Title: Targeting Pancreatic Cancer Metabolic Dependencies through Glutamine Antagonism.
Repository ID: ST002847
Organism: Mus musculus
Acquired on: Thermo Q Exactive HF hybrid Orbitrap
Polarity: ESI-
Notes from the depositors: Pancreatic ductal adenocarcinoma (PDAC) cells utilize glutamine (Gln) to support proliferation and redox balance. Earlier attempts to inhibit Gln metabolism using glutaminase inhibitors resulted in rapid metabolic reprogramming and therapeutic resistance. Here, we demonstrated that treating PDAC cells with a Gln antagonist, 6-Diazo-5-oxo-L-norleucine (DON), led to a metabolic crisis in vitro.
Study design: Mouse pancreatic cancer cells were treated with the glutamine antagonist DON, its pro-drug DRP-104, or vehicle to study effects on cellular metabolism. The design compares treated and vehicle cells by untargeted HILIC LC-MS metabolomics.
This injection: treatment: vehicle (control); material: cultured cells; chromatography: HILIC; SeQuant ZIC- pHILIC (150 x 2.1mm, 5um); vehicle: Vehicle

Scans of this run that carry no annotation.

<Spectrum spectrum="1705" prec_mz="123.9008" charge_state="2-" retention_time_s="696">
<mz>79.9563 123.9010 121.9381 121.8918 78.0172 78.0274 121.9122 78.0408 78.0323 121.9231</mz>
<int>100 15 4 4 4 3 3 3 2 2</int>
</Spectrum>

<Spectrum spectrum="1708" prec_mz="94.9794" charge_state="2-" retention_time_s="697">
<mz>76.9690 94.9796 78.0164 78.0271</mz>
<int>100 57 3 3</int>
</Spectrum>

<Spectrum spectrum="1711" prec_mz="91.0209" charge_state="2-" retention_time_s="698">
<mz>93.0003 74.9898 59.9662 78.0393 78.0169 91.0210 78.0330 75.9610 78.0490 78.0290 78.0115 78.0043 78.0210 95.7798</mz>
<int>100 82 15 12 11 8 8 8 7 5 5 4 3 3</int>
</Spectrum>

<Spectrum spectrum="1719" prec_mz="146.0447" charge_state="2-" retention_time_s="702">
<mz>102.0550 128.0344 146.0449 121.9405 78.0400 78.0163 121.8940 78.0268 121.9139 121.9247 121.9049 110.5319 78.0476 78.0522</mz>
<int>100 38 20 15 14 14 13 12 12 7 5 5 4 4</int>
</Spectrum>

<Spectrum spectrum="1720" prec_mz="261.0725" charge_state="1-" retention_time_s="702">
<mz>261.0730 115.0501 187.0720 115.0027 146.0451 121.9179 121.8961 145.0609 78.0168 88.0393 73.0396 78.0365 71.0128 121.9351</mz>
<int>100 69 64 48 48 45 45 42 37 35 31 29 29 25</int>
</Spectrum>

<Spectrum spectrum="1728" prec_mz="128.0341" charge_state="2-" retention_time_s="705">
<mz>128.0346 121.9175 121.8957 78.0388 121.9449 78.0337 121.9339 78.0134 110.7497 121.9612 78.0475 121.8734 78.0186 78.0028</mz>
<int>100 80 58 56 54 41 37 36 26 25 24 23 22 20</int>
</Spectrum>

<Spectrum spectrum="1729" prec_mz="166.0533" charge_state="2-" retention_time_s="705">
<mz>166.0536 79.9563 121.9211 121.9405 78.0276 78.0154 121.8982 78.0363 78.0416 110.4766 121.8757 78.0504 78.0043 78.0203</mz>
<int>100 54 17 15 15 15 15 7 7 6 6 6 5 5</int>
</Spectrum>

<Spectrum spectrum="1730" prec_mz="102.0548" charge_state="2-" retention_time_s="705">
<mz>102.0549 78.0395 78.0337 78.0133 78.0253 78.0482 78.0071 78.0023 110.0915 95.4326 110.1425 77.9963 66.2848 110.1312</mz>
<int>100 80 67 64 63 41 38 32 31 25 22 20 20 18</int>
</Spectrum>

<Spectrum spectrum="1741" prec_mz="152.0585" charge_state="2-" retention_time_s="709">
<mz>107.0655 134.0482 152.0589 121.9192 121.9429 78.0299 121.9001 78.0145 78.0365 110.8222 107.0431 78.0050 110.8129 121.9662</mz>
<int>100 58 41 7 5 4 4 3 3 2 2 2 2 2</int>
</Spectrum>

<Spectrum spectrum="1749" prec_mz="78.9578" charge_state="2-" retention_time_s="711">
<mz>78.9580 96.9757 93.7598 99.2385 96.8753 53.5667 53.1483</mz>
<int>100 1 1 1 1 1 1</int>
</Spectrum>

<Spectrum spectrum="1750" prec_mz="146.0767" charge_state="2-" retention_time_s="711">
<mz>102.0550 128.0343 121.9170 121.8937 78.0408 121.9288 78.0321 121.9457 78.0261 78.0198 78.0143 110.3516 121.9631</mz>
<int>100 45 6 4 4 4 4 3 3 3 2 2 2</int>
</Spectrum>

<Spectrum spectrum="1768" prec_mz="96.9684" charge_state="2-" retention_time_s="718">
<mz>78.9580 96.9686 78.9654 78.0141 78.0287 78.0400 78.0348 78.0048 78.0093 78.0230 110.8213 78.0510 78.0002 110.8298</mz>
<int>100 13 13 13 9 7 5 5 5 5 4 4 4 3</int>
</Spectrum>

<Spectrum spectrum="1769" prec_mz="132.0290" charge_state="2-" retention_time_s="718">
<mz>88.0393 115.0025 132.0297 121.9196 121.9331 121.8892 78.0277 121.9080 71.0126 78.0345 78.0121 78.0025 78.0400 121.8705</mz>
<int>100 23 22 21 16 15 14 14 13 12 12 9 9 8</int>
</Spectrum>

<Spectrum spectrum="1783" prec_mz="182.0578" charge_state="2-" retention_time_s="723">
<mz>78.9580 121.9162 78.0276 121.9418 121.8980 182.0586 78.0175 78.0400 96.9686 110.7010 78.0120 95.9606 121.8873 121.9307</mz>
<int>100 15 9 9 7 7 6 6 5 5 5 5 4 4</int>
</Spectrum>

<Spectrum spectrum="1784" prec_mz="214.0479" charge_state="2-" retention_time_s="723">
<mz>78.9580 214.0485 140.0109 121.9169 121.8940 78.0155 152.9954 121.9432 78.0268 78.0406 78.0349 110.4387 121.9320 78.0490</mz>
<int>100 86 83 31 29 24 21 18 17 15 12 11 11 10</int>
</Spectrum>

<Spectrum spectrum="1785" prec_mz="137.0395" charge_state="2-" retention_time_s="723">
<mz>92.0465 137.0398 119.0161 74.0228 121.9195 78.0155 78.0384 78.0285 121.8932 121.9383 119.0291 121.9292 121.9493 110.2758</mz>
<int>100 30 22 16 9 6 6 5 5 5 5 3 3 3</int>
</Spectrum>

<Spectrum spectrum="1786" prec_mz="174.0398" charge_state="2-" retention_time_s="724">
<mz>88.0393 121.9173 174.0409 121.9394 78.0383 78.0157 130.0497 121.8923 78.0285 58.0286 115.0026 114.0183 59.0127 78.0495</mz>
<int>100 46 40 39 36 33 32 28 27 26 17 16 16 13</int>
</Spectrum>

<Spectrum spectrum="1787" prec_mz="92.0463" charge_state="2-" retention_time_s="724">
<mz>92.0467 78.0187 78.0421 78.0261 93.9996 78.0523 78.0053 109.9632 78.0313 109.9707 75.9889 95.3226 93.7533 78.0740</mz>
<int>100 62 54 47 38 37 31 25 24 20 18 18 18 17</int>
</Spectrum>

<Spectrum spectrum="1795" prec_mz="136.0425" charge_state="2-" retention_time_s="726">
<mz>91.0492 121.9203 121.8977 78.0395 121.9482 78.0199 121.9373 78.0310 136.0427 110.6474 91.0431 121.8777 78.0529 121.9640</mz>
<int>100 89 65 57 43 38 37 35 27 27 26 26 26 25</int>
</Spectrum>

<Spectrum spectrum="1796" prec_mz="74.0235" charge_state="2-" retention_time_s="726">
<mz>74.0237 78.0290 78.0186 78.0424 78.0333 78.0131 78.0501 78.0231 59.9507 64.7410</mz>
<int>100 14 10 9 7 5 5 5 2 2</int>
</Spectrum>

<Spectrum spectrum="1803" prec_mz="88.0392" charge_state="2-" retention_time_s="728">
<mz>88.0394 78.0374 78.0183 78.0292 78.0505 78.0128 78.0456 78.0026 78.0068 78.0330 95.8918 78.0739 54.1789 69.8323</mz>
<int>100 33 27 25 15 15 14 10 10 8 8 7 7 6</int>
</Spectrum>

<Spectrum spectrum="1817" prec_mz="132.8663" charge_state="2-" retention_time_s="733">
<mz>132.8670 89.0424 121.8970 121.9207 89.0360 78.0389 121.9387 78.0181 78.0297 88.0390 116.0055 78.0062 78.0248 121.9305</mz>
<int>100 95 70 70 69 60 54 52 39 32 30 25 25 24</int>
</Spectrum>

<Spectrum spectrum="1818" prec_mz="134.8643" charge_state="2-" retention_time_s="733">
<mz>134.8643 121.9194 121.8979 121.9309 78.0451 78.0394 78.0189 78.0305 78.0072 121.9481 110.4747 78.0356 121.8744 92.0245</mz>
<int>100 88 73 65 59 58 56 44 42 40 31 26 24 21</int>
</Spectrum>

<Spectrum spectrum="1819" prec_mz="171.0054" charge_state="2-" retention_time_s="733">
<mz>78.9580 121.9200 96.9588 121.8970 78.0401 96.9686 78.0312 78.0187 121.9383 78.0499 128.4454 78.0251 121.9305 78.0058</mz>
<int>100 10 9 7 7 6 6 6 5 3 3 3 2 2</int>
</Spectrum>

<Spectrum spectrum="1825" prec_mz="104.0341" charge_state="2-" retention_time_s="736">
<mz>74.0238 121.9187 121.9388 121.8928 72.0081 78.0425 78.0323 78.0181 78.0255 104.0346 78.0363 121.9513 78.0512 121.8681</mz>
<int>100 89 71 63 53 51 45 38 36 34 29 28 28 27</int>
</Spectrum>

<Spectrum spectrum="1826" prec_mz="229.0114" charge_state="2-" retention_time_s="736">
<mz>78.9580 211.0011 96.9686 138.9792 229.0123 121.9216 121.9419 78.0174 121.8952 78.0410 78.0302 213.5770 78.0514 121.9630</mz>
<int>100 27 21 14 10 7 5 5 5 5 3 3 3 2</int>
</Spectrum>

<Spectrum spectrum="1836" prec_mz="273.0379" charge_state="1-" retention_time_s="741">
<mz>273.0387 78.9580 110.9842 121.9175 78.0169 78.0369 121.9395 241.0111 121.8901 78.0251 121.9013 78.0465 121.9266 121.9500</mz>
<int>100 60 22 17 13 13 13 12 10 7 7 7 6 6</int>
</Spectrum>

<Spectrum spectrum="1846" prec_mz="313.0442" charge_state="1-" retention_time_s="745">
<mz>96.9686 78.9580 313.0449 138.9791 121.9185 78.0285 121.9391 78.0390 211.9396 78.0449 121.9034 78.0206 121.9504 109.9519</mz>
<int>100 78 42 20 19 12 11 11 10 8 8 7 7 6</int>
</Spectrum>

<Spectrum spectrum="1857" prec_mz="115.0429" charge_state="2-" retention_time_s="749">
<mz>121.9015 121.9269 121.9445 78.0291 78.0163 78.0451 78.0394 78.0354 121.9154 110.6577 121.8766 78.0541 110.6492 121.9562</mz>
<int>100 99 90 79 68 66 62 61 44 39 39 31 30 26</int>
</Spectrum>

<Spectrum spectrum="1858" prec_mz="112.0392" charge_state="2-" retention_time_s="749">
<mz>121.9246 78.0424 78.0326 78.0195 121.9007 121.9453 121.9360 110.3932 78.0379 78.0483 121.9148 121.9558 78.0267 110.4011</mz>
<int>100 73 71 68 68 62 37 32 30 27 27 26 26 22</int>
</Spectrum>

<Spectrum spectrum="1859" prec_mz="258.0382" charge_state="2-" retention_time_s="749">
<mz>171.0057 78.9580 121.9207 209.6231 121.9425 258.0385 78.0172 78.0426 121.8935 78.0310 110.2185 182.1913 209.6474 96.9688</mz>
<int>100 69 18 15 14 14 13 9 8 8 5 5 5 5</int>
</Spectrum>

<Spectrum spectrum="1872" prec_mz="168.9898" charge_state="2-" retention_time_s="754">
<mz>96.9686 78.9580 121.9374 121.8931 121.9119 78.0386 78.0257 78.0161 78.0306 121.9611 78.0101 78.0507 78.0431 78.0005</mz>
<int>100 72 9 7 7 6 6 5 3 3 3 3 3 3</int>
</Spectrum>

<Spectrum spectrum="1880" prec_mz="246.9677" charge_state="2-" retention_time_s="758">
<mz>78.9580 174.9462 121.9246 78.0186 121.9468 121.8967 96.9683 78.0393 78.0279 213.1412 156.9353 78.0339 228.9571 121.9372</mz>
<int>100 80 20 14 14 13 12 10 9 8 8 8 8 6</int>
</Spectrum>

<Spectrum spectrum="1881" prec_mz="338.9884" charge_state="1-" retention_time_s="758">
<mz>96.9686 78.9580 168.9902 121.9209 78.0179 78.0286 121.9004 210.9057 78.0421 121.9367</mz>
<int>100 57 56 5 4 4 4 3 3 2</int>
</Spectrum>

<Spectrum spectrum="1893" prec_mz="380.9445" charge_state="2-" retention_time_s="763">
<mz>78.9580 290.9134 209.6373 362.9350 121.9172 78.0398 121.8974 121.9439 78.0153 380.9447 158.9245 78.0261 210.9469 78.0049</mz>
<int>100 89 49 44 38 34 30 30 24 23 20 17 13 13</int>
</Spectrum>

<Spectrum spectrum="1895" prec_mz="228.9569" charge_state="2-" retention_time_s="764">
<mz>78.9580 121.9215 121.8991 96.9683 78.0400 121.9386 78.0188 78.0302 228.9566 213.5773 110.0002 78.0532 78.0444 138.9792</mz>
<int>100 19 18 17 17 14 13 10 7 7 7 6 6 6</int>
</Spectrum>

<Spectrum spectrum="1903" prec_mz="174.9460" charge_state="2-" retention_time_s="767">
<mz>78.9580 121.9420 174.9461 121.8967 78.0215 78.0317 78.0358 121.9166 78.0445 121.9275 78.0157 78.0518 121.9070 121.9670</mz>
<int>100 15 13 12 11 10 10 9 9 8 7 6 6 5</int>
</Spectrum>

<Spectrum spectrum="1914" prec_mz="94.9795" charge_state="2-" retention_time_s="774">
<mz>76.9690 94.9796</mz>
<int>100 59</int>
</Spectrum>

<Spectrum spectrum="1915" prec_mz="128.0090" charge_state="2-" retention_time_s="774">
<mz>121.9171 121.8953 78.0146 78.0402 78.0261 121.9333 121.9445 78.0484 128.0088 78.0343 121.9606 121.8733 78.0035 110.0754</mz>
<int>100 89 76 68 61 52 45 42 41 39 37 34 33 32</int>
</Spectrum>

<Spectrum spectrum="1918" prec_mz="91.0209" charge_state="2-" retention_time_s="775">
<mz>93.0003 74.9897 78.0375 59.9662 78.0142 78.0272 91.0211 75.9613 78.0063 78.0522 78.0018 78.0433 93.7623 77.9935</mz>
<int>100 73 12 12 11 11 10 5 5 5 5 5 3 3</int>
</Spectrum>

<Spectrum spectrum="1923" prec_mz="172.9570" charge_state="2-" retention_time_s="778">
<mz>154.9466 172.9571 121.9208 78.0410 121.9417 78.0157 76.9688 121.9023 78.0303 78.0344 78.0214 121.8743 121.8914 110.5419</mz>
<int>100 16 11 9 9 7 7 7 7 5 4 4 3 3</int>
</Spectrum>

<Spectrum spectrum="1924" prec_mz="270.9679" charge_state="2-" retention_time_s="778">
<mz>78.9580 252.9577 270.9677 121.9397 78.0376 121.9229 78.0297 121.9121 156.9359 121.8912 78.0136 211.6500 78.0244 78.0191</mz>
<int>100 16 16 14 12 11 10 9 9 8 7 5 5 5</int>
</Spectrum>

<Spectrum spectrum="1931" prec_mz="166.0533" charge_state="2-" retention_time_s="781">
<mz>166.0536 79.9563 121.9137 78.0374 78.0146 78.0262 121.8893 121.9330 121.9437 78.0514 78.0022 121.8749 110.3810 78.0191</mz>
<int>100 54 19 17 16 14 11 10 6 6 6 6 5 5</int>
</Spectrum>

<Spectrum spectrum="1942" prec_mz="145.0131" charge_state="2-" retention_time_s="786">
<mz>121.9154 78.0264 121.9347 78.0362 121.9014 121.8907 78.0192 78.0461 78.0137 78.0517 121.9533 121.9452 78.0416 110.4162</mz>
<int>100 65 57 52 51 49 46 46 39 36 35 31 28 28</int>
</Spectrum>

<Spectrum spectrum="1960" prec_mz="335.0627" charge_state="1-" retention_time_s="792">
<mz>335.0644 78.9580 209.8088 152.9952 154.9994 243.0166 121.9196 78.0380 80.9623 78.0168 121.8897 78.0262 78.0432 121.9432</mz>
<int>100 49 23 20 16 16 14 14 14 12 11 10 9 9</int>
</Spectrum>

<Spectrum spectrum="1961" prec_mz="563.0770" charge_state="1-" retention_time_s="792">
<mz>333.0597 121.9220 121.8956 78.9580 78.0163 121.9434 78.0306 78.0414 78.0360 487.6572 78.0247 78.0519 121.9646 77.9942</mz>
<int>100 37 36 36 32 27 21 20 20 19 16 11 9 9</int>
</Spectrum>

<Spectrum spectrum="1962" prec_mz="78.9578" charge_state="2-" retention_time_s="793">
<mz>78.9580 73.7671 96.9763</mz>
<int>100 1 1</int>
</Spectrum>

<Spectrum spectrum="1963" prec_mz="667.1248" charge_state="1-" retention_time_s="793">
<mz>333.0596 78.9580 152.9951 121.9162 121.9366 241.0125 78.0151 121.8893 78.0339 96.9684 78.0402 121.9001 121.8741</mz>
<int>100 34 13 6 5 4 4 3 3 3 3 2 2</int>
</Spectrum>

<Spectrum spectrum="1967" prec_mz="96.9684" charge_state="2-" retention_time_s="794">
<mz>78.9580 96.9686</mz>
<int>100 10</int>
</Spectrum>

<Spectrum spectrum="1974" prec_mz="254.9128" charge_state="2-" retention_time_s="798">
<mz>236.9026 78.9580 156.9357 78.0405 78.0196 121.9169 121.9462 254.9138 121.9353 78.0315 121.9042 78.0078 218.8930 121.8935</mz>
<int>100 38 34 17 16 16 14 14 10 10 10 9 9 8</int>
</Spectrum>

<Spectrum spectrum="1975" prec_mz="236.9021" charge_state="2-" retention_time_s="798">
<mz>236.9027 78.9581 218.8921 121.9240 121.8973 156.9354 78.0183 211.6330 121.9455 78.0428 78.0372 78.0262 121.9133 110.3579</mz>
<int>100 54 13 12 11 10 10 9 8 6 6 6 5 5</int>
</Spectrum>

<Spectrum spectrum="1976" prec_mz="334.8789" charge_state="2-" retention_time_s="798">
<mz>236.9026 78.9580 254.9138 121.9199 334.8785 316.8698 78.0172 121.8976 78.0411 211.6291 218.8921 78.0278 298.8597 121.9459</mz>
<int>100 54 27 20 17 16 16 15 13 13 12 10 10 10</int>
</Spectrum>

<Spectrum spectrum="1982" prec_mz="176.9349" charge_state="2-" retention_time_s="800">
<mz>78.9580 158.9247 176.9353 78.0154 121.9127</mz>
<int>100 27 26 2 2</int>
</Spectrum>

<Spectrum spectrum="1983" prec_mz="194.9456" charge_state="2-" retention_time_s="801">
<mz>96.9686 78.9580 176.9355 158.9248 121.9382 121.8939 78.0371 78.0146 121.9187 210.7579 78.0269</mz>
<int>100 59 11 5 3 3 3 3 3 2 2</int>
</Spectrum>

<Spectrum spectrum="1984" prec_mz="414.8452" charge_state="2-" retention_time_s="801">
<mz>298.8588 316.8693 280.8479 414.8469 78.9579 218.8915 121.9384 121.9121 236.9028 78.0364 121.8918 78.0289 78.0125 78.0495</mz>
<int>100 96 58 27 25 20 13 13 12 12 11 7 6 6</int>
</Spectrum>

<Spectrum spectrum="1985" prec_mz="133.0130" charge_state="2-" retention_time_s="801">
<mz>115.0026 71.0128 121.9166 121.8949 78.0376 121.9434 133.0128 78.0138 78.0305 72.9917 78.0244 78.0194 78.0511 78.0035</mz>
<int>100 59 51 38 35 35 30 29 25 24 22 17 16 15</int>
</Spectrum>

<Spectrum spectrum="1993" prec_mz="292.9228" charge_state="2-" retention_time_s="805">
<mz>121.9162 121.9398 96.9686 78.0398 121.8954 78.0171 194.9467 78.9579 78.0271 176.9354 212.2554 78.0523 121.8781 78.0073</mz>
<int>100 92 88 86 83 76 70 68 66 60 58 33 26 25</int>
</Spectrum>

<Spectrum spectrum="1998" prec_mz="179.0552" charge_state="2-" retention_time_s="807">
<mz>179.0556 161.0446 87.0076 121.9176 121.9386 78.0176 78.0305 78.0347 78.0222 78.0416 99.0076 85.0284 71.0127 121.9016</mz>
<int>100 68 67 42 31 27 24 24 20 20 19 17 16 16</int>
</Spectrum>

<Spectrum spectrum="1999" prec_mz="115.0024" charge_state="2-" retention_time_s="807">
<mz>78.0139 121.8956 121.9322 121.9106 71.0128 78.0387 78.0329 78.0274 121.8846 78.0007 78.0490 78.0431 121.8692 78.0222</mz>
<int>100 88 87 86 80 69 63 45 44 40 36 36 35 34</int>
</Spectrum>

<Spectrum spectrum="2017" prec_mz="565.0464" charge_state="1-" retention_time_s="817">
<mz>78.9580 323.0286 565.0484 96.9685 209.7911 121.9218 241.0121 78.0186 78.0417 121.8972 158.9247 78.0324 121.9412 272.9572</mz>
<int>100 64 44 23 18 14 11 11 11 10 10 9 9 8</int>
</Spectrum>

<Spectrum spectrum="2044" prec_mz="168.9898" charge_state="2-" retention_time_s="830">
<mz>78.9580 96.9686 121.9215 121.8978 121.9398 78.0273 78.0367 78.0152 78.0425 168.9912 78.0518 121.8744 78.0206 78.0085</mz>
<int>100 24 15 13 12 9 9 9 7 6 6 5 5 5</int>
</Spectrum>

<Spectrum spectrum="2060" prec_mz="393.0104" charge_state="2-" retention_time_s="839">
<mz>78.9580 393.0109 158.9247 96.9687 295.0336 176.9355 210.9651 121.9420 78.0146 121.8989 78.0270 121.9236 78.0367 121.9119</mz>
<int>100 74 39 23 21 15 9 8 8 8 7 7 7 5</int>
</Spectrum>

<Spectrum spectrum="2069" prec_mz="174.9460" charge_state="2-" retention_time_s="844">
<mz>78.9580 121.9195 121.9006 78.0384 78.0150 121.9464 78.0512 174.9463 78.0054 78.0205 121.9352 121.8898 78.0308 121.8797</mz>
<int>100 18 14 13 11 9 9 7 7 6 6 6 5 5</int>
</Spectrum>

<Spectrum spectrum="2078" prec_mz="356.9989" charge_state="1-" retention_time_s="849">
<mz>259.0224 121.9218 96.9684 121.8996 78.0290 78.9580 78.0188 96.9592 78.0431 78.0347 121.9318 121.9488 121.9647 78.0075</mz>
<int>100 85 68 67 61 60 59 56 46 35 31 29 20 18</int>
</Spectrum>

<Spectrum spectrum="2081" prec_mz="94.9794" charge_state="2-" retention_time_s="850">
<mz>76.9690 94.9796 78.0418 78.0297 78.0201</mz>
<int>100 53 4 4 3</int>
</Spectrum>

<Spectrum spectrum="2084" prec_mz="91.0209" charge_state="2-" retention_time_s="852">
<mz>93.0003 74.9897 59.9662 78.0182 91.0210 78.0306 78.0394 75.9608 78.0540 78.0072 78.0448 95.7182 78.0486 95.7252</mz>
<int>100 88 16 13 12 11 10 8 7 4 4 3 3 3</int>
</Spectrum>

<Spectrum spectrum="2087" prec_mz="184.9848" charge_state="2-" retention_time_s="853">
<mz>78.9580 96.9686 121.9432 78.0179 121.9160 121.8942 184.9848 78.0282 78.0420 121.9267 78.0067 121.8740 78.0504 121.9520</mz>
<int>100 40 15 14 13 11 11 11 10 9 6 6 5 5</int>
</Spectrum>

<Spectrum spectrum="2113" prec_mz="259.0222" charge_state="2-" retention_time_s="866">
<mz>96.9686 78.9580 259.0226 121.8957 78.0162 121.9128 121.9362 78.0368 212.8769 121.9241 78.0304 138.9791 78.0423 121.9467</mz>
<int>100 98 28 19 17 13 13 13 12 11 8 8 7 7</int>
</Spectrum>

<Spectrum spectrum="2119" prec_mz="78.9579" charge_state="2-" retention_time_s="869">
<mz>78.9580 62.9629</mz>
<int>100 1</int>
</Spectrum>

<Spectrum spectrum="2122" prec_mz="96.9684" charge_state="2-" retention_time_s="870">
<mz>78.9580 96.9686</mz>
<int>100 10</int>
</Spectrum>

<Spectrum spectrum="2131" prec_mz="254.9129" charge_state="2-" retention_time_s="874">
<mz>236.9026 156.9355 78.9580 254.9120 121.9196 121.8969 78.0179 78.0284 78.0417 121.9442 218.8927 78.0362 110.5366 78.0489</mz>
<int>100 41 34 20 19 15 13 13 13 12 7 5 5 5</int>
</Spectrum>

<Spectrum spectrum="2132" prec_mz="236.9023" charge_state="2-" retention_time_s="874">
<mz>236.9025 78.9580 78.0398 121.9417 218.8929 156.9354 121.9148 121.8919 121.9260 78.0143 78.0261 121.9029 78.0317 78.0198</mz>
<int>100 57 12 11 10 10 9 7 7 7 6 6 5 5</int>
</Spectrum>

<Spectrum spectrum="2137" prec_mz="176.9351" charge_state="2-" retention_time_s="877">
<mz>78.9580 158.9245 176.9353 121.8954 121.9216 78.0389 78.0277 121.9438 78.0048 78.0188 78.0134 78.0498 121.8764 121.9643</mz>
<int>100 27 25 17 16 16 12 12 8 7 7 7 5 5</int>
</Spectrum>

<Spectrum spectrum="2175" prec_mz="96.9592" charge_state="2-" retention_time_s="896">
<mz>78.9580 96.9587 79.9563 78.0388 78.0159 78.0260</mz>
<int>100 33 4 4 3 2</int>
</Spectrum>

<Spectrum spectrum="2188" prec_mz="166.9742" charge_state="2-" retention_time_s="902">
<mz>78.9580 121.9185 78.0410 121.9464 121.8963 78.0156 78.0270 78.0213 110.2371 78.0326 121.9289 121.9629 128.5872 78.0499</mz>
<int>100 10 9 7 7 5 5 4 3 3 3 3 3 2</int>
</Spectrum>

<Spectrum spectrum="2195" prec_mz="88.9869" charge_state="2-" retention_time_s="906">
<mz>78.0393 78.0140 78.0253 78.0310 60.9920 78.0031 78.0195 78.0486 88.9867 78.0528 69.7544 78.0622 78.0444 86.8455</mz>
<int>100 69 61 38 37 37 30 27 24 23 18 18 17 16</int>
</Spectrum>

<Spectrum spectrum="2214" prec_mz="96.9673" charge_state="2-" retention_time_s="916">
<mz>78.9580 79.9563 78.0410 78.0170</mz>
<int>100 94 8 6</int>
</Spectrum>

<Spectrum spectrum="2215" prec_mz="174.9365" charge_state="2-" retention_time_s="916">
<mz>174.9366 156.9261 76.9690 78.9581 94.9795 121.9202 121.8991 78.0386 78.0140 96.9587 121.9350 121.9615 78.0468 121.8775</mz>
<int>100 93 35 28 27 15 14 13 10 8 8 5 5 5</int>
</Spectrum>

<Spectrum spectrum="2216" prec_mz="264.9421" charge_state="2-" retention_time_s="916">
<mz>96.9591 78.9579 166.9744 121.9183 78.0418 121.8947 78.0267 212.7627 121.9473 78.0149 78.0320 109.7682 121.9363 78.0504</mz>
<int>100 57 35 34 23 22 21 19 14 13 11 11 11 11</int>
</Spectrum>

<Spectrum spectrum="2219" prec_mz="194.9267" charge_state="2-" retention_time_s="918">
<mz>96.9591 121.9189 78.0175 78.0406 78.0302 121.8944 121.9383 121.9305</mz>
<int>100 5 4 3 3 3 2 2</int>
</Spectrum>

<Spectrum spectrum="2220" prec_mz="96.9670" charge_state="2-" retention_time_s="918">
<mz>79.9563 78.9580 78.0198 78.0303 78.0438</mz>
<int>100 66 7 6 5</int>
</Spectrum>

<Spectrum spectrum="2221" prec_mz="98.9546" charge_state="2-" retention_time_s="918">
<mz>98.9547 81.9521 78.0183 78.0286 78.0338 78.0421 78.0466 109.9943 78.0076 78.0545 78.0130 93.7481 110.0017 78.0019</mz>
<int>100 13 6 5 4 4 3 2 2 2 1 1 1 1</int>
</Spectrum>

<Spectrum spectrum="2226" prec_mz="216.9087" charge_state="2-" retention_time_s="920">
<mz>96.9591 121.9002 78.0173 121.9413 121.9231 78.0286 78.0371 78.0462 121.9307 78.0051 216.9088 121.8885 121.9571 110.5281</mz>
<int>100 7 7 7 6 5 5 5 4 3 3 3 3 3</int>
</Spectrum>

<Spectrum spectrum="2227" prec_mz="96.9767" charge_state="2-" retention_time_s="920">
<mz>79.9563 78.9580 78.0395 78.0188 78.0276 78.0513</mz>
<int>100 33 8 7 6 4</int>
</Spectrum>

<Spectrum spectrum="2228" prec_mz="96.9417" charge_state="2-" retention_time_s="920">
<mz>79.9563 78.9580 78.0405 78.0290 78.0162</mz>
<int>100 40 6 6 5</int>
</Spectrum>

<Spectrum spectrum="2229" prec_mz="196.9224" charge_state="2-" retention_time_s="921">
<mz>96.9592 98.9548 121.9208 78.0402 78.0292 121.9423 121.8948 98.9632 78.0152 78.0508 121.9302 78.0073 121.9056 214.5511</mz>
<int>100 87 44 34 31 30 26 20 19 19 14 13 12 12</int>
</Spectrum>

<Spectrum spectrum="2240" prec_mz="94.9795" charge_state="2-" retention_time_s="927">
<mz>76.9690 94.9796 78.0371 78.0135 78.0258</mz>
<int>100 57 6 5 5</int>
</Spectrum>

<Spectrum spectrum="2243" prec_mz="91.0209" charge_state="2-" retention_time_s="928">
<mz>93.0003 74.9897 78.0165 59.9662 78.0398 78.0266 91.0211 75.9611 78.0511 78.0320 93.7575 78.0347 77.9711 76.9686</mz>
<int>100 72 13 13 12 11 10 5 5 5 3 3 3 2</int>
</Spectrum>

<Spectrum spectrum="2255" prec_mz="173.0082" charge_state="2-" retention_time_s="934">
<mz>85.0285 121.9414 78.0161 78.0276 121.9249 121.9129 129.0188 154.9473 78.0432 78.0337 78.0373 121.8999 78.0034 111.0078</mz>
<int>100 33 30 26 25 25 24 20 20 18 18 18 15 12</int>
</Spectrum>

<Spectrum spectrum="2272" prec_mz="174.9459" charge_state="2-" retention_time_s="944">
<mz>78.9580 156.9258 121.9199 94.9798 76.9688 121.8992 78.0293 78.0371 78.0184 121.9461 121.9352 78.0505 78.0128 110.2717</mz>
<int>100 41 18 15 12 11 10 9 8 7 7 6 6 5</int>
</Spectrum>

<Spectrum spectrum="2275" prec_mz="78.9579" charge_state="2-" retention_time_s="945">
<mz>78.9580 72.4919 54.1811</mz>
<int>100 1 1</int>
</Spectrum>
